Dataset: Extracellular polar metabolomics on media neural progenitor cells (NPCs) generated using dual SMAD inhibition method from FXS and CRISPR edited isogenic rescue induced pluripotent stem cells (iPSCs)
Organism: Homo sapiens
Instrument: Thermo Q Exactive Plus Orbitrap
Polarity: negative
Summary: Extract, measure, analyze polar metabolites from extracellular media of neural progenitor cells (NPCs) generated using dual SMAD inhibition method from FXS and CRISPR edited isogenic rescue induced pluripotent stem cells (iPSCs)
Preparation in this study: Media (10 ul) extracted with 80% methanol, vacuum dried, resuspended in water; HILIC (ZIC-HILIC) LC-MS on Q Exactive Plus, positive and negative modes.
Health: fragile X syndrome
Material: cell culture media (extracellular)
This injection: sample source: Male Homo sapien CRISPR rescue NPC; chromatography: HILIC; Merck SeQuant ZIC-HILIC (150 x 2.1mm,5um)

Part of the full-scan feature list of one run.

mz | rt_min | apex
134.035 | 0.08 | 1.3e6
85.028 | 0.20 | 1.0e6
128.034 | 0.32 | 5.5e6
134.035 | 0.32 | 1.5e6
121.040 | 0.32 | 1.2e6
106.040 | 0.34 | 1.7e7
122.035 | 0.34 | 9.7e5
82.040 | 0.34 | 8.8e5
134.035 | 0.44 | 1.0e6
116.927 | 0.49 | 2.4e6
80.964 | 0.49 | 8.6e5
125.023 | 0.51 | 2.1e6
128.034 | 0.56 | 5.4e6
134.035 | 0.61 | 9.5e5
161.045 | 0.63 | 9.9e6
125.023 | 0.63 | 2.3e6
89.023 | 0.77 | 2.8e6
116.927 | 0.77 | 2.4e6
135.049 | 0.80 | 4.2e6
134.035 | 0.80 | 1.4e6
121.040 | 0.80 | 1.2e6
85.028 | 0.80 | 9.6e5
80.964 | 0.80 | 9.4e5
134.035 | 0.94 | 1.3e6
76.969 | 1.03 | 2.7e6
161.045 | 1.06 | 1.0e7
101.023 | 1.06 | 1.4e6
134.046 | 1.15 | 7.2e7
134.035 | 1.27 | 1.3e6
161.045 | 1.29 | 9.8e6
128.034 | 1.29 | 5.0e6
101.023 | 1.29 | 1.3e6
89.023 | 1.32 | 2.8e6
85.028 | 1.37 | 9.0e5
82.040 | 1.41 | 9.8e5
83.024 | 1.44 | 4.8e6
109.039 | 1.44 | 3.3e6
82.028 | 1.44 | 1.6e6
94.979 | 1.46 | 8.7e6
134.046 | 1.58 | 7.2e7
117.018 | 1.58 | 1.7e6
107.035 | 1.63 | 9.5e6
121.051 | 1.63 | 1.8e6
134.035 | 1.63 | 1.7e6
122.035 | 1.63 | 1.2e6
101.023 | 1.63 | 1.2e6
161.045 | 1.70 | 1.0e7
94.979 | 1.70 | 8.4e6
125.023 | 1.70 | 2.5e6
89.023 | 1.75 | 2.6e6
125.023 | 1.82 | 2.4e6
134.035 | 1.82 | 9.1e5
128.034 | 1.86 | 4.7e6
89.023 | 1.91 | 2.5e6
374.245 | 1.94 | 1.0e6
236.096 | 1.94 | 2.8e6
113.023 | 1.98 | 1.8e6
133.013 | 1.98 | 1.0e6
101.023 | 2.01 | 1.3e6
134.035 | 2.01 | 1.1e6
85.028 | 2.01 | 9.3e5
112.984 | 2.03 | 9.0e5
80.964 | 2.10 | 8.9e5
143.107 | 2.17 | 1.3e7
89.023 | 2.17 | 2.8e6
133.051 | 2.22 | 1.5e6
128.034 | 2.27 | 4.4e6
80.964 | 2.27 | 8.7e5
125.023 | 2.34 | 2.9e6
101.023 | 2.34 | 1.5e6
134.035 | 2.34 | 1.2e6
121.040 | 2.34 | 1.2e6
76.969 | 2.37 | 2.4e6
122.035 | 2.37 | 9.9e5
213.963 | 2.39 | 2.2e6
112.984 | 2.39 | 9.3e5
129.055 | 2.41 | 3.0e7
128.034 | 2.41 | 4.0e6
135.049 | 2.41 | 3.9e6
122.897 | 2.41 | 3.9e6
133.051 | 2.41 | 1.7e6
148.051 | 2.41 | 1.5e6
171.067 | 2.41 | 1.5e6
159.067 | 2.41 | 1.2e6
150.066 | 2.41 | 1.1e6
172.957 | 2.44 | 3.5e6
118.898 | 2.46 | 8.1e5
222.897 | 2.51 | 2.7e6
89.023 | 2.51 | 2.6e6
129.031 | 2.51 | 1.2e6
328.792 | 2.51 | 9.4e5
116.906 | 2.53 | 1.4e8
120.900 | 2.53 | 4.8e7
160.896 | 2.53 | 4.4e7
164.890 | 2.53 | 1.5e7
224.894 | 2.53 | 2.6e6
324.798 | 2.53 | 2.5e6
113.023 | 2.53 | 1.9e6
322.801 | 2.53 | 1.3e6
92.927 | 2.53 | 1.3e6
118.899 | 2.55 | 8.0e5
154.946 | 2.58 | 1.8e6
116.910 | 2.58 | 1.0e6
118.907 | 2.58 | 1.0e6
94.924 | 2.58 | 8.1e5
122.897 | 2.62 | 3.7e6
172.957 | 2.65 | 5.0e6
106.040 | 2.67 | 1.4e7
76.969 | 2.67 | 2.3e6
128.034 | 2.70 | 4.3e6
89.023 | 2.70 | 2.9e6
75.007 | 2.72 | 1.9e6
132.056 | 2.74 | 3.9e6
133.051 | 2.74 | 1.6e6
130.040 | 2.74 | 1.3e6
371.060 | 2.77 | 9.5e5
125.023 | 2.81 | 2.5e6
115.039 | 2.84 | 1.5e6
101.023 | 2.84 | 1.3e6
107.035 | 2.91 | 8.2e6
83.024 | 2.91 | 4.8e6
109.039 | 2.91 | 3.9e6
91.029 | 2.91 | 2.0e6
133.051 | 2.91 | 1.8e6
92.024 | 2.91 | 1.7e6
121.051 | 2.91 | 1.5e6
148.051 | 2.91 | 1.4e6
118.040 | 2.91 | 1.4e6
129.031 | 2.91 | 1.4e6
82.040 | 2.91 | 1.3e6
120.055 | 2.91 | 1.3e6
134.035 | 2.91 | 1.3e6
163.061 | 2.91 | 1.2e6
122.035 | 2.91 | 1.2e6
105.045 | 2.91 | 1.2e6
150.066 | 2.91 | 9.8e5
124.050 | 2.91 | 9.7e5
90.008 | 2.91 | 9.6e5
99.019 | 2.91 | 9.0e5
147.067 | 2.91 | 9.0e5
93.008 | 2.91 | 9.0e5
110.035 | 2.91 | 8.0e5
128.034 | 2.93 | 4.5e6
116.927 | 2.96 | 8.4e5
325.184 | 2.98 | 8.1e5
76.969 | 3.00 | 2.6e6
128.034 | 3.03 | 4.2e6
125.023 | 3.10 | 2.2e6
133.051 | 3.10 | 1.3e6
84.942 | 3.12 | 1.8e7
130.929 | 3.12 | 1.5e7
86.939 | 3.12 | 3.0e6
135.011 | 3.12 | 2.1e6
82.945 | 3.15 | 4.7e7
126.928 | 3.15 | 8.6e5
129.935 | 3.17 | 3.8e6
121.040 | 3.17 | 1.3e6
353.049 | 3.17 | 1.7e7
135.011 | 3.19 | 2.5e6
128.926 | 3.19 | 1.2e6
82.945 | 3.22 | 1.4e8
106.040 | 3.22 | 1.5e7
145.051 | 3.22 | 3.8e6
109.039 | 3.22 | 3.2e6
107.024 | 3.22 | 8.5e5
125.035 | 3.22 | 8.4e5
126.935 | 3.24 | 3.6e8
130.929 | 3.24 | 4.3e7
82.028 | 3.24 | 2.2e6
75.007 | 3.24 | 2.0e6
128.927 | 3.24 | 2.0e6
134.035 | 3.24 | 1.6e6
92.024 | 3.24 | 1.5e6
311.169 | 3.24 | 9.9e5
99.019 | 3.24 | 8.1e5
84.942 | 3.26 | 9.0e7
256.876 | 3.26 | 1.3e6
394.033 | 3.27 | 8.9e5
126.930 | 3.29 | 2.1e6
126.941 | 3.29 | 1.0e6
254.879 | 3.29 | 9.3e5
84.942 | 3.31 | 6.2e7
128.034 | 3.34 | 4.1e6
117.018 | 3.34 | 2.9e6
125.023 | 3.34 | 2.2e6
132.055 | 3.36 | 3.9e6
133.051 | 3.36 | 1.8e6
128.939 | 3.36 | 9.8e5
99.019 | 3.36 | 9.2e5
108.019 | 3.36 | 8.0e5
133.051 | 3.43 | 1.5e6
132.056 | 3.45 | 3.7e6
135.049 | 3.45 | 3.5e6
101.023 | 3.45 | 1.5e6
94.979 | 3.53 | 9.4e6
154.946 | 3.53 | 1.8e6
133.051 | 3.53 | 1.4e6
80.964 | 3.62 | 9.6e5
137.034 | 3.67 | 1.7e6
133.051 | 3.67 | 1.6e6
134.035 | 3.69 | 1.2e6
133.991 | 3.69 | 1.1e6
168.066 | 3.74 | 5.8e6
150.055 | 3.74 | 1.5e6
152.001 | 3.76 | 1.1e6
133.051 | 3.81 | 1.3e6
94.979 | 3.83 | 8.7e6
133.051 | 3.90 | 1.5e6
128.034 | 3.95 | 4.1e6
154.946 | 3.95 | 1.9e6
136.990 | 3.95 | 9.3e5
134.035 | 3.98 | 8.0e5
172.957 | 4.07 | 4.6e6
133.051 | 4.07 | 1.2e6
87.007 | 4.12 | 1.0e6
172.957 | 4.14 | 4.9e6
89.023 | 4.14 | 2.6e6
106.040 | 4.19 | 1.3e7
83.024 | 4.19 | 3.3e6
132.056 | 4.19 | 3.3e6
109.039 | 4.19 | 2.9e6
133.051 | 4.19 | 1.4e6
101.023 | 4.21 | 1.3e6
92.974 | 4.24 | 3.0e7
220.101 | 4.26 | 2.8e6
87.007 | 4.26 | 1.6e6
94.971 | 4.29 | 1.1e7
109.039 | 4.31 | 3.3e6
94.028 | 4.31 | 9.3e5
110.974 | 4.33 | 3.1e6
128.034 | 4.38 | 4.1e6
75.007 | 4.38 | 3.8e6
89.023 | 4.38 | 2.9e6
133.051 | 4.40 | 1.5e6
106.040 | 4.43 | 1.2e7
187.108 | 4.45 | 8.4e5
218.103 | 4.48 | 1.2e7
107.035 | 4.48 | 1.1e7
132.056 | 4.48 | 4.9e6
145.051 | 4.48 | 4.7e6
109.039 | 4.48 | 4.4e6
83.024 | 4.48 | 4.3e6
91.029 | 4.48 | 2.6e6
118.040 | 4.48 | 2.3e6
121.051 | 4.48 | 2.2e6
133.051 | 4.48 | 2.0e6
171.067 | 4.48 | 2.0e6
157.051 | 4.48 | 1.9e6
120.056 | 4.48 | 1.8e6
134.035 | 4.48 | 1.8e6
148.051 | 4.48 | 1.8e6
130.040 | 4.48 | 1.7e6
105.045 | 4.48 | 1.6e6
122.035 | 4.48 | 1.6e6
82.028 | 4.48 | 1.6e6
136.050 | 4.48 | 1.5e6
123.055 | 4.48 | 1.4e6
159.067 | 4.48 | 1.4e6
150.066 | 4.48 | 1.3e6
147.067 | 4.48 | 1.1e6
82.040 | 4.48 | 1.1e6
124.050 | 4.48 | 1.0e6
93.008 | 4.48 | 9.2e5
108.019 | 4.48 | 8.3e5
144.056 | 4.48 | 8.1e5
172.062 | 4.48 | 8.1e5
94.979 | 4.50 | 9.9e6
82.945 | 4.50 | 8.7e5
133.051 | 4.55 | 1.1e6
94.979 | 4.59 | 1.1e7
82.953 | 4.59 | 3.5e6
84.950 | 4.59 | 1.2e6
128.034 | 4.62 | 4.4e6
133.051 | 4.64 | 1.5e6
106.980 | 4.81 | 1.1e6
243.062 | 4.81 | 8.0e5
164.071 | 4.83 | 3.0e7
147.044 | 4.83 | 1.4e6
338.037 | 4.85 | 2.0e6
237.124 | 4.88 | 1.1e6
133.051 | 4.90 | 1.1e6
148.050 | 4.90 | 8.6e5
94.979 | 4.93 | 1.2e7
89.023 | 4.93 | 4.5e6
91.029 | 4.93 | 1.2e6
85.028 | 4.93 | 1.1e6
192.087 | 4.95 | 8.4e5
101.023 | 4.97 | 1.6e6
267.066 | 4.97 | 8.2e5
154.946 | 5.00 | 2.5e6
107.035 | 5.02 | 5.9e6
91.029 | 5.02 | 1.3e6
133.051 | 5.02 | 1.1e6
128.034 | 5.04 | 4.1e6
128.932 | 5.04 | 1.3e6
89.023 | 5.09 | 9.3e7
76.969 | 5.09 | 3.7e6
232.924 | 5.09 | 1.3e6
172.957 | 5.12 | 5.9e6
156.962 | 5.12 | 2.7e6
85.028 | 5.12 | 1.0e6
89.020 | 5.14 | 8.7e5
251.071 | 5.14 | 1.9e6
90.026 | 5.19 | 4.9e6
187.041 | 5.19 | 3.1e6
126.935 | 5.19 | 1.8e6
135.049 | 5.21 | 3.2e6
143.034 | 5.21 | 1.4e6
91.027 | 5.21 | 1.1e6
89.023 | 5.23 | 1.5e8
128.034 | 5.26 | 4.4e6
75.007 | 5.26 | 2.9e6
87.007 | 5.26 | 1.6e6
125.023 | 5.28 | 3.2e6
113.023 | 5.28 | 2.2e6
146.965 | 5.28 | 1.3e6
221.012 | 5.31 | 1.4e6
130.086 | 5.35 | 3.1e7
209.948 | 5.35 | 3.4e6
129.031 | 5.35 | 1.3e6
411.057 | 5.36 | 9.1e5
89.023 | 5.38 | 7.2e7
124.039 | 5.38 | 2.7e6
128.932 | 5.38 | 1.2e6
85.028 | 5.38 | 1.1e6
83.024 | 5.40 | 2.0e6
148.051 | 5.40 | 8.7e5
259.073 | 5.45 | 1.1e6
89.023 | 5.47 | 3.6e7
125.023 | 5.47 | 2.9e6
122.974 | 5.47 | 1.7e6
106.040 | 5.54 | 1.1e7
235.076 | 5.54 | 3.1e6
132.056 | 5.54 | 3.0e6
237.057 | 5.54 | 1.3e6
130.040 | 5.54 | 8.8e5
237.128 | 5.56 | 1.7e6
475.176 | 5.56 | 9.3e5
237.081 | 5.59 | 9.5e6
237.075 | 5.59 | 3.3e6
237.111 | 5.59 | 1.6e6
237.065 | 5.59 | 1.4e6
713.290 | 5.59 | 1.3e6
476.194 | 5.59 | 2.7e7
477.184 | 5.59 | 1.2e7
239.095 | 5.59 | 8.1e6
237.104 | 5.59 | 6.0e6
237.101 | 5.59 | 5.4e6
475.219 | 5.59 | 8.5e5
125.023 | 5.61 | 4.2e6
113.023 | 5.61 | 2.4e6
101.023 | 5.61 | 1.7e6
94.028 | 5.61 | 1.3e6
108.044 | 5.61 | 8.7e5
237.091 | 5.63 | 1.2e9
128.034 | 5.63 | 4.2e7
79.955 | 5.63 | 6.4e6
238.089 | 5.63 | 5.5e6
107.035 | 5.63 | 4.8e6
145.051 | 5.63 | 2.3e6
478.188 | 5.63 | 2.2e6
475.190 | 5.64 | 1.4e8
497.172 | 5.64 | 2.3e6
240.098 | 5.64 | 9.4e5
76.969 | 5.66 | 3.7e6
128.034 | 5.68 | 4.2e7
237.068 | 5.68 | 1.6e6
235.076 | 5.69 | 4.5e6
79.955 | 5.70 | 5.6e6
148.043 | 5.73 | 2.9e6
117.018 | 5.75 | 1.9e6
237.055 | 5.75 | 1.3e6
94.979 | 5.77 | 1.7e7
107.035 | 5.77 | 5.8e6
75.007 | 5.77 | 2.8e6
145.051 | 5.77 | 2.6e6
83.024 | 5.77 | 2.2e6
134.035 | 5.77 | 1.1e6
136.050 | 5.77 | 8.6e5
122.035 | 5.77 | 8.3e5
80.964 | 5.77 | 7.9e5
79.955 | 5.80 | 2.3e6
89.023 | 5.82 | 1.4e7
124.039 | 5.82 | 4.0e6
101.023 | 5.82 | 2.1e6
203.082 | 5.85 | 2.9e6
85.028 | 5.85 | 1.2e6
107.035 | 5.94 | 5.3e6
124.990 | 5.99 | 1.8e6
411.057 | 5.99 | 4.7e6
126.935 | 6.01 | 1.2e6
91.029 | 6.03 | 1.2e6
94.979 | 6.06 | 1.9e7
89.023 | 6.06 | 1.1e7
124.039 | 6.06 | 4.3e6
101.023 | 6.08 | 2.1e6
489.034 | 6.11 | 1.6e6
106.980 | 6.13 | 8.9e5
135.049 | 6.15 | 3.2e6
94.028 | 6.15 | 1.6e6
